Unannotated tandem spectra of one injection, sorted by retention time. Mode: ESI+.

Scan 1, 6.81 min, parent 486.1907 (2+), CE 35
#m/z RA
84.0441 2
87.0550 4
88.0390 3
102.0547 2
120.0805 100
121.0839 8
149.6136 3
166.0861 47
167.0894 4
177.1022 3
230.0774 5

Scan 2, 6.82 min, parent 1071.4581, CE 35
#m/z RA
119.0359 2
119.0497 2
119.0636 2
119.0775 2
260.1057 4
909.5035 2
1017.5714 2
1063.9479 3
1064.0885 2
1064.3325 4
1064.5809 4
1064.8398 3
1065.8291 5
1066.0739 2
1069.0839 2
1069.2006 2
1069.3313 3
1069.4543 5
1069.5809 7
1069.7107 3
1071.4578 100

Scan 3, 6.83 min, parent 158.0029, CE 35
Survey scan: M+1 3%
#m/z RA
41.0384 2
43.0177 3
56.9645 3
57.0697 3
60.9862 22
63.0020 4
70.0650 2
74.9374 3
75.9351 8
78.9967 100
80.9449 4
93.9458 4
95.0850 2
97.0073 98
102.0131 3
106.9916 53
116.9616 3
120.0236 2
125.0022 25
130.0075 3

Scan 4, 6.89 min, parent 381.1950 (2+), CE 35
#m/z RA
70.0286 6
70.0650 71
72.0807 31
86.0963 22
87.0552 9
120.0806 90
121.0840 7
127.0864 8
141.1021 6
155.0814 22
156.1018 5
166.0861 29
172.0754 4
172.1081 5
183.1129 5
189.1022 6
200.0706 5
201.1232 100
202.1266 8
217.0972 7
229.1182 46
230.1216 5
241.1295 7
245.0919 3
269.1242 29
270.1081 15
274.1182 6
328.1867 13
371.1710 16
372.1738 4
389.1818 4
417.1767 8
425.2389 3
434.2029 12
470.2388 3
533.2711 4

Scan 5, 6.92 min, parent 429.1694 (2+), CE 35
#m/z RA
84.0442 3
88.0389 4
102.0547 3
103.0539 3
120.0804 100
121.0837 7
166.0858 41
167.0893 4
177.1016 2
185.0558 3
213.0502 3
230.0767 6
241.0808 2
359.1199 3

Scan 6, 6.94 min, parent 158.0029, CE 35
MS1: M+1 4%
#m/z RA
43.0177 2
56.9645 2
58.0649 2
60.9862 10
70.0648 3
74.9373 2
75.9351 6
78.9967 45
80.9449 2
93.9457 2
95.0852 2
97.0072 100
102.0127 2
106.9916 21
116.9655 3
120.0231 7
125.0021 27

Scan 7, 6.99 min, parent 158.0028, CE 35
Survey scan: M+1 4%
#m/z RA
56.9646 2
60.9862 9
70.0648 2
74.9372 2
75.9351 8
78.9967 50
80.9448 3
93.9457 3
95.0853 3
97.0072 100
106.9916 27
120.0232 9
125.0021 29
148.0187 2

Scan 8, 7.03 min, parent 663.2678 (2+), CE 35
#m/z RA
103.0540 2
106.0496 6
120.0805 100
121.0838 6
178.2898 4
230.0770 2
235.1077 3
240.1341 5
253.1181 21
268.1291 3
337.1506 3
382.1722 4
497.1989 7
594.2166 2
611.2429 4
723.2587 2
740.2840 11
741.2859 3
869.3258 3
909.3232 3
926.3480 7
927.3500 3
1073.4159 4

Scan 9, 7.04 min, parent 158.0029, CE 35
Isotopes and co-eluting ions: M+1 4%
#m/z RA
43.0177 2
60.9862 11
67.0540 2
70.0649 2
74.9373 2
75.9351 7
78.9967 42
80.9449 2
93.9457 3
95.0853 2
97.0072 100
102.0126 3
106.9916 26
116.9615 3
116.9662 2
120.0231 9
125.0021 29
130.0075 2
148.0183 2

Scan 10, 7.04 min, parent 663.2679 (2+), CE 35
#m/z RA
103.0538 3
106.0495 7
120.0804 100
121.0837 18
230.0770 2
235.1077 3
240.1341 5
253.1180 23
254.1214 6
268.1290 2
337.1502 2
382.1721 3
383.1752 2
497.1994 5
498.2024 3
537.7147 2
611.2432 4
740.2852 7
741.2877 9
742.2903 3
870.3317 4
909.3324 2
910.3287 2
926.3491 3
927.3528 6
928.3552 2
1074.4219 4

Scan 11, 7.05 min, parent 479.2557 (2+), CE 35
#m/z RA
87.0551 14
120.0804 100
121.0839 6
149.5782 6
149.5866 8
149.5952 12
149.6050 23
149.6153 32
149.6253 21
149.6348 12
149.6434 6
149.6527 6
155.0810 11
166.0858 48
178.2849 4
185.0916 7
200.0695 5
213.0864 43
214.0901 4
269.1237 12
270.1077 5
280.1290 6
312.1550 18
326.1704 35
355.6660 5
371.1705 11
397.2437 16
417.1773 21
421.2414 10
425.2392 41
426.2422 11
434.2029 33
435.2081 6
496.3112 16
524.3074 45
525.3095 11

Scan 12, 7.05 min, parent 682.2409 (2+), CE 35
#m/z RA
120.0802 21
121.0838 2
149.5877 2
149.5962 4
149.6059 6
149.6161 8
149.6261 5
149.6355 3
178.2877 2
323.1017 2
325.0982 2
367.6254 2
437.1440 2
440.1421 2
454.1414 2
482.6512 3
483.1488 2
491.6587 1
542.1867 4
542.6880 2
556.6793 2
565.1909 3
570.1522 1
607.7075 2
615.7192 3
616.2228 2
629.7146 2
630.2150 2
638.7262 2
639.2268 3
649.1874 2
673.2371 2
673.7296 3
674.2279 2
682.2398 100
1156.0977 1

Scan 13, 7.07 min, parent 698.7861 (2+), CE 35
#m/z RA
120.0806 100
121.0839 5
159.0762 6
177.0869 74
207.1125 7
214.1184 3
230.0771 5
235.1077 15
240.1341 10
268.1291 5
306.1450 4
324.1553 16
337.1505 6
344.1197 3
382.1721 10
497.1984 13
537.2111 3
594.2163 4
610.7454 6
611.2436 9
645.7526 4
654.2621 4
654.7645 4
722.2728 3
723.2595 5
740.2837 23
741.2857 7
852.3021 5
869.3256 8
909.3250 6
926.3467 12
927.3496 4
1045.4194 3
1056.3961 3
1073.4144 13
1074.4176 6

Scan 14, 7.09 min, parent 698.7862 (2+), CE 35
#m/z RA
120.0805 100
121.0839 17
131.0813 4
159.0762 6
177.0868 70
178.0902 9
207.1125 7
230.0770 6
235.1076 11
236.1110 4
240.1342 9
268.1288 5
324.1552 12
325.1585 5
337.1505 5
382.1722 9
383.1750 4
497.1987 10
498.2015 7
611.2449 10
612.2446 5
645.7578 4
646.2532 4
740.2835 13
741.2855 14
742.2867 4
852.3083 3
853.3033 4
869.3263 4
870.3278 5
909.3276 4
910.3239 4
926.3464 5
927.3505 10
1074.4177 11
1075.4183 4

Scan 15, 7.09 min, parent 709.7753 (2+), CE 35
#m/z RA
120.0806 100
121.0840 5
177.0869 46
207.1127 5
235.1076 6
240.1343 4
324.1554 9
346.1367 5
447.1955 5
519.1797 7
550.2263 6
571.2120 8
621.7363 5
656.7438 5
665.2520 8
665.7523 6
679.2682 4
692.2616 4
700.7695 8
701.2664 12
709.7704 73
718.2780 4
734.2695 8
762.2631 6
863.3118 6
891.3068 7
922.3525 4
948.3277 15
949.3282 6
1067.4003 12
1068.4047 6
1095.3953 15
1096.3965 7
1214.4689 6
1242.4640 10
1243.4663 4

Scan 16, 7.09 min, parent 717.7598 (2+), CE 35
#m/z RA
120.0803 16
149.6130 1
177.0865 2
240.1339 1
323.1019 1
325.0976 2
367.6254 1
375.6212 2
434.1443 2
437.1447 2
440.1419 1
454.1406 1
469.6630 4
470.1643 2
482.6508 3
483.1514 1
527.1761 1
542.1872 3
542.6883 2
556.1851 2
615.7208 2
616.2219 2
629.7191 1
630.2169 1
638.7244 1
639.2249 1
649.1880 2
673.2349 2
673.7322 2
682.2406 5
682.7419 3
708.7547 2
709.2491 3
709.7469 2
717.7589 100
778.2291 1

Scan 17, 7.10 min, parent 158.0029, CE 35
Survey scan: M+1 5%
#m/z RA
41.0385 3
42.0336 3
43.0177 3
56.9646 3
57.0696 2
58.0649 4
60.9862 21
63.0020 4
69.0697 2
70.0649 4
74.9373 3
75.0258 2
75.9351 14
78.9967 100
80.9449 5
93.9456 4
95.0851 5
97.0072 88
102.0907 3
106.9916 45
116.9615 4
125.0021 23

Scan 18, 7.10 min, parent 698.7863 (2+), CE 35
#m/z RA
120.0805 100
121.0839 24
159.0762 6
177.0870 67
178.0904 12
178.2921 4
207.1128 6
230.0773 5
235.1078 11
236.1113 4
240.1345 9
324.1558 9
325.1590 5
337.1512 5
382.1729 6
383.1761 4
497.2008 8
498.2032 7
499.2048 4
611.2457 5
611.7511 6
612.2493 6
646.2621 5
646.7561 5
655.2675 7
740.2879 8
741.2899 13
742.2917 11
870.3339 3
871.3347 4
910.3354 4
911.3302 3
927.3552 5
928.3578 6
1074.4250 4
1075.4266 7

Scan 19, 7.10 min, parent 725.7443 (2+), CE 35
#m/z RA
120.0807 100
121.0840 7
165.1021 4
177.0871 15
235.1079 4
240.1345 4
285.0646 4
324.1556 4
337.1509 4
339.0748 4
436.0915 4
453.1190 5
550.1744 7
550.6766 4
623.7089 7
624.2108 5
637.7061 6
646.2189 6
646.7206 5
665.1616 9
673.7405 3
681.2272 6
681.7292 4
688.2416 6
694.7404 4
703.2460 10
703.7476 9
704.2486 4
716.7406 9
717.2395 8
725.7459 60
794.2031 4
979.2611 4
980.2654 6
1126.3279 5
1127.3320 5

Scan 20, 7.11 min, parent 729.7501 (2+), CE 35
#m/z RA
120.0803 100
121.0836 6
177.0866 7
178.2841 6
217.0968 9
240.1337 10
382.1715 6
632.7043 6
637.1461 7
655.1570 6
658.2099 9
658.7065 7
666.7174 5
667.2155 26
667.7153 18
675.7209 6
676.2195 32
676.7205 22
679.7297 6
680.2316 5
684.7233 9
685.2225 7
688.7359 11
689.2371 8
693.7286 23
694.2272 24
697.7411 5
702.2350 6
702.7333 48
703.2337 38
703.7278 5
711.7388 30
712.2386 26
720.7426 11
721.2420 9
729.7442 23

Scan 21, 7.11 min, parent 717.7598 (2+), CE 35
#m/z RA
120.0803 83
121.0836 12
177.0865 14
178.2906 18
240.1337 5
323.1025 5
325.0977 5
376.1223 6
434.1448 5
434.6465 6
437.1450 8
469.6628 7
470.1644 13
470.6657 7
482.6522 5
483.1522 10
483.6521 5
527.6778 6
542.6890 9
556.6860 6
616.2230 12
616.7233 6
630.2205 7
630.7187 6
639.2257 8
649.1884 8
659.7358 7
665.2298 5
673.7359 11
674.2315 12
682.7415 29
683.2434 15
709.2549 8
709.7522 16
710.2523 6
719.2625 100

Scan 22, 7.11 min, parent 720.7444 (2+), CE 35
#m/z RA
120.0803 100
121.0836 6
149.6178 6
177.0865 18
217.0967 7
235.1073 6
240.1340 7
324.1549 7
382.1712 5
447.1958 6
497.1982 5
519.1807 5
550.2266 5
637.1461 7
655.1573 5
658.2097 7
658.7079 8
667.2155 22
667.7156 17
676.2213 19
676.7231 13
680.2292 5
685.2455 15
685.7496 11
688.7357 6
689.2372 6
693.7289 15
694.2266 13
701.7589 6
702.2489 5
702.7344 23
703.2337 22
710.7645 24
711.2653 13
711.7415 13
712.2431 14

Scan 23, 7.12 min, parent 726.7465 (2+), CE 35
#m/z RA
103.0538 4
120.0802 100
121.0836 12
177.0864 22
178.2814 4
178.2912 16
207.1120 5
235.1071 4
240.1332 3
285.0641 2
324.1547 5
337.1510 3
339.0739 3
436.0907 3
453.1165 3
550.6735 4
551.1771 4
564.6705 3
638.2045 5
638.7073 5
639.2034 3
665.1621 5
666.1576 3
667.1606 4
681.7253 6
682.2234 8
682.7213 3
704.2495 4
717.2411 12
717.7389 10
718.2341 9
718.7335 5
726.7459 88
795.2059 3
982.2681 4
1129.3403 3

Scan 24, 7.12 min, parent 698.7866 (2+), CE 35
#m/z RA
94.3139 7
111.1215 8
114.2332 8
117.2037 8
120.0803 56
121.0836 28
130.2685 9
134.0679 9
136.0404 10
139.3839 10
155.7057 10
164.4857 10
173.2470 11
177.0865 37
178.2852 100
178.2949 27
195.9031 12
203.7377 11
219.5456 11
324.3314 12
361.6782 12
491.7065 12
516.2601 14
607.0509 13
641.6741 17
687.2978 13
723.4885 13
866.8622 15
1000.3273 15
1119.3512 13

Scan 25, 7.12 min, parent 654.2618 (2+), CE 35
#m/z RA
120.0803 100
121.0836 6
149.5914 3
149.6001 6
149.6100 10
149.6203 9
149.6303 6
149.6383 3
149.6479 2
207.1116 3
230.0770 2
235.1073 5
240.1341 6
268.1278 2
337.1492 4
382.1712 8
439.1958 3
497.1981 9
520.6984 2
537.7101 4
610.7482 2
611.2428 4
645.2552 2
645.7525 5
722.2726 3
723.2590 3
740.2819 11
741.2838 4
869.3246 4
908.3407 2
909.3217 4
926.3457 7
1073.4136 6
1074.4191 4

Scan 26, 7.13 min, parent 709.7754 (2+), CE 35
#m/z RA
97.3673 3
102.9689 3
103.5284 2
104.2356 3
106.5003 2
110.1516 3
120.0803 100
120.5400 4
121.0836 13
122.5220 3
124.0615 3
177.0865 45
178.0900 4
178.2812 7
178.2905 26
178.7552 4
207.1118 6
215.5034 4
233.6072 4
235.1077 8
324.1550 11
346.1354 4
355.8190 4
382.1740 6
666.2448 7
693.2593 5
701.7619 12
702.2569 13
702.7646 6
711.7701 25
761.1608 4
765.2429 5
890.4335 5
937.7667 5
950.3189 6
1097.3916 9

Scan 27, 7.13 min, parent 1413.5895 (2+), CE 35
#m/z RA
120.0802 12
149.5969 5
149.6066 11
149.6169 12
149.6268 8
230.0767 6
240.1336 8
268.1280 7
337.1495 7
373.1349 5
382.1709 13
497.1982 21
594.2148 9
611.2410 12
657.2872 13
722.2731 7
723.2582 8
740.2839 53
834.2867 6
851.3157 7
852.3005 10
869.3263 30
891.3085 5
909.3210 12
926.3477 21
1045.4197 12
1055.4073 6
1073.4154 100
1129.4412 6
1192.4963 6
1220.4854 84
1289.5027 8
1307.5165 35
1378.5537 15
1379.5359 8
1396.5635 29

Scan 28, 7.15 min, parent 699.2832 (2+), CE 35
#m/z RA
120.0805 100
121.0838 6
131.0813 4
159.0762 8
177.0869 76
178.0901 4
178.2866 9
185.0557 4
207.1126 8
230.0773 3
235.1079 12
240.1344 12
244.0928 4
268.1294 5
306.1454 5
324.1559 14
337.1515 5
345.1046 4
373.1353 4
382.1733 5
439.1984 4
497.2002 9
498.1867 3
611.2440 4
723.2630 5
740.2871 7
741.2736 13
742.2744 3
852.3057 4
870.3171 7
909.3246 5
926.3524 3
927.3413 6
1073.4210 4
1074.4115 8
1075.4108 3

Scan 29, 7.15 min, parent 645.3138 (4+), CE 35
#m/z RA
110.0708 11
261.0897 12
340.1245 10
403.2045 9
409.1464 10
427.1565 14
474.2411 11
485.2349 22
485.7365 11
522.2302 10
537.2622 11
561.2731 14
562.2703 9
618.8071 17
619.3084 12
641.2997 12
648.3054 10
675.3490 36
675.8505 27
676.3510 11
739.8704 90
740.3717 75
740.8734 30
795.3732 11
796.3811 10
805.3907 100
805.8918 86
806.3932 48
806.8959 11
838.3677 11
856.3784 37
857.3802 16
861.9330 12
862.4336 10
969.4621 24
970.4650 10

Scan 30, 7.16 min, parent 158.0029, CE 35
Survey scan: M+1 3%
#m/z RA
41.0385 4
43.0177 3
46.0286 2
55.0541 4
55.9342 3
56.0493 2
56.9647 4
57.0696 3
58.0649 4
60.9862 24
63.0020 3
67.0539 3
68.8942 2
69.0696 2
70.0648 6
74.9373 3
75.9351 10
78.9967 100
80.9450 2
92.9478 2
93.9456 4
95.0853 4
97.0073 91
106.9916 47
116.9616 4
116.9661 4
120.0234 2
125.0022 20
133.9150 2
143.9991 2

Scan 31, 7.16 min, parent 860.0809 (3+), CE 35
#m/z RA
110.0708 20
175.1186 3
178.2870 7
225.0977 6
292.1037 3
304.1035 5
322.1139 5
340.1245 8
409.1456 4
427.1559 6
522.2305 3
787.0593 4
792.7271 3
793.0623 6
795.3727 5
805.3883 3
854.0784 4
854.4107 5
854.7422 4
860.0807 100
919.4545 2
967.4194 2
969.4734 5
969.9787 6
970.4788 3
1020.0013 15
1020.5022 16
1021.0021 6
1076.5419 8
1077.0444 10
1077.5447 4
1111.0504 2
1111.5494 4
1120.0585 14
1120.5603 19
1121.0608 11

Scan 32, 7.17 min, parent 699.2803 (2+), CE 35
#m/z RA
120.0803 100
121.0836 21
131.0816 4
159.0757 6
177.0865 72
178.0899 10
178.2814 5
178.2911 28
185.0548 7
207.1123 7
208.1150 3
235.1074 10
240.1338 14
244.0926 4
268.1289 5
324.1547 9
325.1575 6
337.1498 4
346.1077 4
497.1977 6
595.2025 3
611.7406 5
612.2282 4
614.2202 4
637.3802 4
691.2743 4
724.2571 4
741.2689 11
742.2733 12
854.2946 4
870.3123 4
871.3129 9
910.3160 4
928.3353 8
1075.4017 6
1294.3645 3

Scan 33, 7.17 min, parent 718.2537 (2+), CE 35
#m/z RA
110.0707 2
120.0803 18
177.0865 2
178.2826 2
178.2922 5
323.1031 1
425.1400 2
434.1446 3
469.6631 5
470.1629 3
482.6521 3
483.1482 3
492.1570 2
527.1765 6
527.6771 3
542.6833 1
549.1716 2
549.6727 2
584.6900 3
616.2191 2
673.7285 2
674.2287 2
681.0479 2
682.2380 1
682.7372 3
683.1907 3
683.3341 3
683.4792 3
683.6216 2
683.7676 2
709.2463 3
709.7426 2
718.2535 100
759.5374 2
797.2228 2
797.5632 1

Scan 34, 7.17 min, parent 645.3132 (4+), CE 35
#m/z RA
110.0708 12
120.0802 10
149.5974 14
149.6069 27
149.6175 28
149.6271 17
261.0895 14
340.1242 9
409.1465 11
427.1570 12
485.2346 12
537.5962 15
561.2720 17
618.8083 14
619.3078 12
636.5565 9
641.3011 14
675.3475 15
675.8477 26
731.3651 10
739.8692 47
740.3707 77
740.8713 28
741.3780 9
796.3764 9
805.3896 50
805.8902 100
806.3911 45
806.8932 28
807.3965 10
856.3759 26
857.3795 16
861.9282 9
862.4316 15
969.4590 13
970.4621 16

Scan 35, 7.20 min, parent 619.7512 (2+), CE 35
#m/z RA
103.0538 3
120.0803 100
121.0836 5
166.0857 58
167.0891 4
177.1017 6
178.2897 3
230.0768 3
240.1338 6
244.0923 2
268.1285 3
313.1542 6
337.1498 3
382.1709 4
463.6774 2
497.1977 6
594.2136 2
611.2393 4
723.2569 3
740.2827 11
741.2854 3
852.2999 2
869.3264 3
909.3201 4
926.3438 6
927.3450 2

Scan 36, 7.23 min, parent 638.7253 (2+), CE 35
#m/z RA
120.0803 23
121.0837 1
149.6032 2
149.6136 2
149.6234 2
166.0858 2
240.1338 1
269.0914 1
311.1001 2
323.1025 2
325.0977 3
375.6212 4
389.6192 2
431.6294 1
437.1449 2
440.1422 2
454.1397 2
482.6504 6
483.1490 3
491.6558 6
492.1571 2
505.1649 1
542.1870 2
542.6876 2
556.1842 2
556.6792 2
557.1799 1
565.1896 11
565.6910 5
616.1547 1
616.2158 1
630.2131 3
630.7131 1
633.1815 2
638.7239 100
649.1877 2

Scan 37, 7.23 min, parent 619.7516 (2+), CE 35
#m/z RA
102.0547 3
103.0540 2
120.0805 100
121.0838 19
166.0861 54
167.0894 12
177.1021 4
230.0773 3
240.1345 6
244.0931 2
268.1292 4
313.1555 5
382.1733 4
497.2005 6
498.2036 3
611.2440 3
612.2449 3
740.2887 6
741.2891 8
742.2899 2
853.3083 2
870.3334 2
909.3350 2
910.3303 4
926.3490 3
927.3541 7

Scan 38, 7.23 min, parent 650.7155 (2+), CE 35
#m/z RA
103.0538 2
120.0803 100
121.0837 6
166.0858 23
177.1016 3
178.2854 6
178.2950 2
313.1541 3
347.0822 2
545.1725 3
545.6714 2
554.1768 4
554.6760 2
619.1343 3
627.7107 2
628.2112 2
632.7036 5
633.2020 3
637.1471 4
641.7092 6
642.2061 4
650.7098 11
655.1569 4
766.1884 2
970.2651 2
1117.3335 4
1118.3274 2

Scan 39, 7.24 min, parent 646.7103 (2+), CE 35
#m/z RA
102.0545 4
104.0616 8
105.0693 6
120.0802 100
121.0835 7
122.0958 5
131.0486 13
149.6020 9
149.6119 12
149.6223 10
149.6320 5
166.0856 21
177.1015 6
178.2883 4
240.1342 5
252.1372 8
285.0648 5
333.0836 5
339.0750 5
381.0122 5
411.9738 8
436.0910 6
453.1173 6
490.6373 7
491.1370 5
550.1736 40
550.6751 29
551.1766 9
564.1700 5
624.2112 5
638.2025 5
646.7104 89
665.1595 10
666.1619 5
794.2015 6
980.2653 5

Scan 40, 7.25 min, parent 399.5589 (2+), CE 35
#m/z RA
92.0493 14
93.0571 23
94.0650 2
97.0395 3
99.0551 3
106.0524 3
107.0602 7
108.0442 17
140.0163 21
147.0789 4
156.0111 27
160.0866 2
173.5225 2
188.0816 3
188.5290 4
190.0972 4
195.9737 6
197.5343 5
213.9842 19
231.9949 24
250.0053 4
254.0591 50
255.0620 4
273.0326 100
273.5339 17
282.0378 79
282.5392 14
292.0060 7
293.5460 4
310.0165 37
328.0270 39
329.0299 3
399.5582 3
449.0249 5
545.0569 16
546.0596 4

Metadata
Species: Homo sapiens
Mass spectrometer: Thermo Orbitrap Fusion Lumos Tribrid
Time: day 28 after CAR T infusion
Clinical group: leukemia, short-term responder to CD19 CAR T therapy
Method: reversed-phase positive
Treatment: CD19 CAR T cell therapy
Material: bone marrow serum
This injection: outcome: Short term responders
Project: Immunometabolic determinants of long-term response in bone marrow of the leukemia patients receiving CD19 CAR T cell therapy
